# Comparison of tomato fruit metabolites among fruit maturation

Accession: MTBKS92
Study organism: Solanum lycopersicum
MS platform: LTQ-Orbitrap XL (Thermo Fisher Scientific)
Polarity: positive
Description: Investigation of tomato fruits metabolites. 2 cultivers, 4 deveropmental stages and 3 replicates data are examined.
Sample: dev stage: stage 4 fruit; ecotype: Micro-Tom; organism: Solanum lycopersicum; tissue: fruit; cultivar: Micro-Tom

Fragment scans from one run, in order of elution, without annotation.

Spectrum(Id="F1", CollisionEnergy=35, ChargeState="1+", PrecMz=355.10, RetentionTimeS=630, mz=[162.58, 163.62, 337.89, 338.69], int=[81, 100, 1, 1])

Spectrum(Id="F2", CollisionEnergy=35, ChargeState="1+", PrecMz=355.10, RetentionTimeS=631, mz=[162.61], int=[100])

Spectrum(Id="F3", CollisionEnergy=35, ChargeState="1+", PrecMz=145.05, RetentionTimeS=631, mz=[144.54], int=[100])

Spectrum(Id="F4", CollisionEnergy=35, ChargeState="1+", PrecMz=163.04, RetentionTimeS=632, mz=[162.57, 163.52], int=[100, 6])

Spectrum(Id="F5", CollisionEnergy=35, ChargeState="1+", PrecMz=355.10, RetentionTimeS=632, mz=[162.55, 163.57, 337.83], int=[83, 100, 2])

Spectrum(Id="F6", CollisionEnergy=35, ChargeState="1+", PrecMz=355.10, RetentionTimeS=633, mz=[162.56], int=[100])

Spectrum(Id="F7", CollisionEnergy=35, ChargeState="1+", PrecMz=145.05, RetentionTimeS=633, mz=[144.53], int=[100])

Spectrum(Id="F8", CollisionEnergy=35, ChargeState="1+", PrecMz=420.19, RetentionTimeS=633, mz=[270.57, 294.54, 384.67, 401.80, 402.55, 420.43], int=[26, 100, 8, 16, 49, 8])

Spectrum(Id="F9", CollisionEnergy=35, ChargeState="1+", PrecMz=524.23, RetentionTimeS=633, mz=[164.64, 182.62, 206.69, 224.60, 248.60, 290.68, 308.67, 324.66, 342.63, 343.34, 344.28, 506.18], int=[5, 43, 2, 2, 2, 3, 16, 3, 2, 6, 100, 5])

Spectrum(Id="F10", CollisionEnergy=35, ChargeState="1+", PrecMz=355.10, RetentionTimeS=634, mz=[162.56, 336.87], int=[100, 2])

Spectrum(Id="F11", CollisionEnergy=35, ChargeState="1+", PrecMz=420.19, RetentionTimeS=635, mz=[270.57, 294.62, 401.73, 402.56, 420.43], int=[29, 100, 13, 53, 7])

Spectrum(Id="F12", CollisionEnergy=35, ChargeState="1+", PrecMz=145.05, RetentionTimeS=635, mz=[144.53], int=[100])

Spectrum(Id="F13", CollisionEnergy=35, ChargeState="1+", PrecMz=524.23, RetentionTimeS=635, mz=[164.66, 182.54, 206.66, 224.66, 248.71, 290.74, 308.52, 324.59, 326.41, 342.43, 343.70, 344.40, 505.78, 506.42], int=[5, 53, 2, 2, 2, 4, 21, 6, 1, 2, 31, 100, 6, 4])

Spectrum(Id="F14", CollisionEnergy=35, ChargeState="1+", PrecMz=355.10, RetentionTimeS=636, mz=[162.60, 336.70], int=[100, 2])

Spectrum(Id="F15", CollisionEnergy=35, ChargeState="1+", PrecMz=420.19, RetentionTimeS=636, mz=[270.48, 287.74, 294.51, 366.04, 366.66, 402.40, 420.36], int=[34, 6, 100, 3, 3, 65, 5])

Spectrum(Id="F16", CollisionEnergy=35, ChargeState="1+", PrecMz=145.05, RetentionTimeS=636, mz=[144.54], int=[100])

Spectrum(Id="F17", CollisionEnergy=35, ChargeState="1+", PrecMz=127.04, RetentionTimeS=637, mz=[126.67], int=[100])

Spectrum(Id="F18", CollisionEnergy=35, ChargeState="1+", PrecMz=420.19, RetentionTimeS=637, mz=[270.41, 294.07, 294.67, 401.78, 402.57], int=[36, 18, 100, 12, 61])

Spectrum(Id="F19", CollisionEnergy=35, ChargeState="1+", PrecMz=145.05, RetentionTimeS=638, mz=[144.56], int=[100])

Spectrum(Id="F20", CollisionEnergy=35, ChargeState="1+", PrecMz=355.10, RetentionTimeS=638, mz=[162.59, 336.75], int=[100, 4])

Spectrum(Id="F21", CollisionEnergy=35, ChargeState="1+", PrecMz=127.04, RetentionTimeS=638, mz=[126.65], int=[100])

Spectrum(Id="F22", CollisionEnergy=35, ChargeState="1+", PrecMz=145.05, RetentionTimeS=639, mz=[126.05], int=[100])

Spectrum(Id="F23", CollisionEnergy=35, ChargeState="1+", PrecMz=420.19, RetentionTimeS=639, mz=[270.63, 294.53, 401.88, 402.50], int=[28, 100, 22, 42])

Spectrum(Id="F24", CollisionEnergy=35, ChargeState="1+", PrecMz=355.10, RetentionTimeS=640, mz=[162.58, 336.67], int=[100, 4])

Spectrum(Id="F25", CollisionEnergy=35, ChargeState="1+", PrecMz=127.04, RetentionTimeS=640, mz=[124.89], int=[100])

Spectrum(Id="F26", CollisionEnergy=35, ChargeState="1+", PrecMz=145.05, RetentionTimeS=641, mz=[144.54], int=[100])

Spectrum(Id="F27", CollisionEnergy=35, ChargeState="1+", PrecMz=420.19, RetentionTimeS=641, mz=[236.82, 240.54, 269.89, 270.58, 294.61, 295.70, 356.99, 367.21, 383.85, 401.74, 402.48], int=[1, 26, 6, 22, 100, 2, 1, 2, 2, 16, 61])

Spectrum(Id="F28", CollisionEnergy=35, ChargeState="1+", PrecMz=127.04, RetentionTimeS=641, mz=[115.96], int=[100])

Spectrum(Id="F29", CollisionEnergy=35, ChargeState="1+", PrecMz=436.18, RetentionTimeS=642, mz=[238.61, 240.16, 256.31, 258.55, 268.63, 286.32, 294.55, 311.78, 390.61, 417.31, 418.20, 436.54], int=[6, 2, 8, 5, 4, 5, 100, 2, 16, 3, 26, 7])

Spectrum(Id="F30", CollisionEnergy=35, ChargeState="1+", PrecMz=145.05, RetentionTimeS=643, mz=[144.55], int=[100])
